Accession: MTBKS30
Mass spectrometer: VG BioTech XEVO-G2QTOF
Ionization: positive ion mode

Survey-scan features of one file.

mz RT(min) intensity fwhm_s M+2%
97.965 0.09 5.7e1 3 -
141.962 0.16 2.5e1 4 -
97.969 0.21 1.2e2 4 -
141.961 0.35 2.2e1 4 -
97.969 0.46 9.2e1 7 -
138.093 1.81 6.4e1 3 -
121.064 1.81 1.1e3 5 -
103.056 1.81 5.4e1 4 -
93.072 1.82 7.7e1 3 -
122.069 1.83 1.4e2 2 -
93.069 1.84 8.2e1 3 -
151.075 2.05 3.9e2 4 -
163.038 2.16 4.5e2 2 -
163.042 2.20 2.1e2 5 -
145.029 2.20 1.4e2 5 -
120.080 2.27 7.9e2 2 -
234.110 2.45 4.6e2 3 -
160.043 2.54 1.2e2 4 -
206.046 2.56 2.1e2 3 -
132.041 2.56 6.3e1 4 -
146.059 2.80 2.9e2 3 -
118.065 2.81 1.8e2 2 -
144.078 2.81 6.9e1 3 -
89.037 3.05 1.8e2 2 -
145.028 3.07 1.3e3 5 -
163.039 3.08 1.1e4 5 -
135.043 3.08 9.1e2 4 -
107.045 3.08 1.0e2 5 -
355.105 3.09 6.0e2 4 -
117.033 3.09 5.9e2 5 -
136.051 3.09 5.2e1 4 -
107.050 3.11 7.2e1 4 -
163.018 3.12 2.3e1 4 -
145.022 3.37 1.3e2 6 -
163.038 3.39 2.1e3 3 -
145.028 3.39 2.3e2 4 -
650.220 3.90 3.0e3 4 -
630.203 3.90 2.4e3 4 -
509.179 3.90 1.4e3 4 -
510.185 3.90 1.1e3 4 -
122.026 3.90 3.0e2 4 -
633.202 3.92 3.0e2 3 -
652.209 3.92 1.4e2 4 -
651.227 4.01 5.1e2 6 -
630.199 4.04 2.9e2 4 -
778.255 4.05 1.9e3 5 -
510.185 4.05 1.4e2 4 -
288.059 4.13 2.0e2 2 -
153.018 4.13 6.5e1 3 -
509.182 4.67 6.2e2 5 -
511.213 4.67 1.2e2 4 -
630.182 4.68 1.3e2 5 -
648.213 4.78 9.6e3 6 -
527.190 4.78 1.3e3 4 -
630.203 4.78 2.9e2 4 -
481.189 4.78 2.9e2 3 -
88.039 4.78 9.7e1 3 -
652.202 4.78 7.5e1 5 -
529.208 4.78 1.4e2 4 -
399.154 4.78 4.8e1 6 -
122.026 4.80 1.2e3 6 17
499.200 4.80 2.1e2 8 -
445.168 4.80 8.1e1 8 -
649.217 4.80 7.2e3 4 -
175.075 4.80 7.5e1 6 -
528.199 4.82 5.2e2 8 -
511.183 4.82 1.8e2 5 -
509.182 4.85 1.8e3 6 -
482.178 4.87 2.0e2 7 -
649.215 4.89 3.6e3 3 -
648.213 4.89 2.7e3 3 -
510.176 4.89 4.3e2 2 -
511.189 4.89 1.5e2 3 -
510.194 4.90 2.3e2 3 -
464.177 4.90 2.0e2 4 -
529.206 4.90 1.0e2 6 -
541.139 4.90 3.9e1 7 -
509.183 4.99 6.6e2 5 -
607.151 4.99 5.9e2 8 -
463.177 4.99 9.1e1 5 -
509.178 5.00 4.6e2 9 -
527.180 5.02 3.0e2 3 -
511.180 5.04 4.0e1 5 -
492.175 5.07 2.7e2 6 -
475.179 5.20 1.9e2 4 -
493.188 5.23 4.6e2 7 -
451.170 5.23 9.7e1 6 -
475.162 5.23 6.0e1 7 -
493.178 5.25 1.8e2 7 -
511.195 5.26 1.1e3 6 -
159.077 5.26 3.8e1 6 -
147.076 5.26 3.7e1 7 -
512.213 5.29 9.8e1 8 -
510.184 5.31 1.2e2 11 -
481.180 5.38 8.7e1 14 -
625.159 5.40 5.0e2 8 -
527.184 5.41 3.1e2 6 -
607.142 5.41 1.3e2 4 -
500.191 5.41 4.0e1 11 -
499.195 5.42 1.1e2 11 -
527.176 5.43 1.1e2 9 -
429.154 5.45 5.6e1 8 -
626.171 5.51 1.2e2 4 -
509.180 5.61 2.1e2 1 -
491.168 5.61 1.2e2 4 -
588.266 5.66 5.1e2 2 -
173.097 5.73 8.2e1 5 -
483.202 5.87 1.5e3 6 8
465.192 5.87 3.4e2 5 -
491.170 6.04 1.1e3 3 -
517.236 6.48 9.4e1 3 -
145.062 6.60 7.5e1 5 -
475.190 6.61 6.3e1 2 -
243.103 6.61 3.8e1 6 -
494.191 6.63 2.1e2 5 -
495.210 6.74 6.1e1 8 -
422.241 6.89 5.0e1 3 -
511.196 7.72 2.3e3 2 -
1021.386 7.72 1.0e3 2 -
1024.401 7.74 3.7e1 2 -
149.931 11.67 1.6e2 8 -
106.902 11.75 6.9e1 6 -
108.905 11.77 1.1e2 2 -
149.934 11.79 1.5e2 8 -
149.928 11.85 1.4e2 8 -
108.906 12.00 9.2e1 5 -
106.905 12.03 9.2e1 5 -
108.900 12.06 4.9e1 6 -
106.903 12.08 6.9e1 9 -
147.931 12.17 2.0e2 3 -
149.931 12.41 1.8e2 3 -
147.930 12.42 1.6e2 8 -
108.904 12.44 1.0e2 6 -
97.967 12.56 5.1e1 4 -
141.960 13.32 8.3e1 4 -
141.959 13.47 9.2e1 8 -
97.969 13.50 1.2e2 4 -
97.968 13.56 1.2e2 3 -
97.968 13.72 1.7e2 7 -
141.960 13.80 8.6e1 4 -
141.955 13.84 1.0e2 8 -
97.965 13.93 9.1e1 2 -
141.960 13.95 1.2e2 3 -
97.969 14.03 1.7e2 3 -
141.961 14.07 8.8e1 5 -
141.959 14.43 1.1e2 3 -
97.968 14.74 1.2e2 7 -
97.969 14.84 1.5e2 2 -
141.960 14.89 8.5e1 2 -
141.959 14.94 9.3e1 4 -
141.954 14.96 5.3e1 4 -
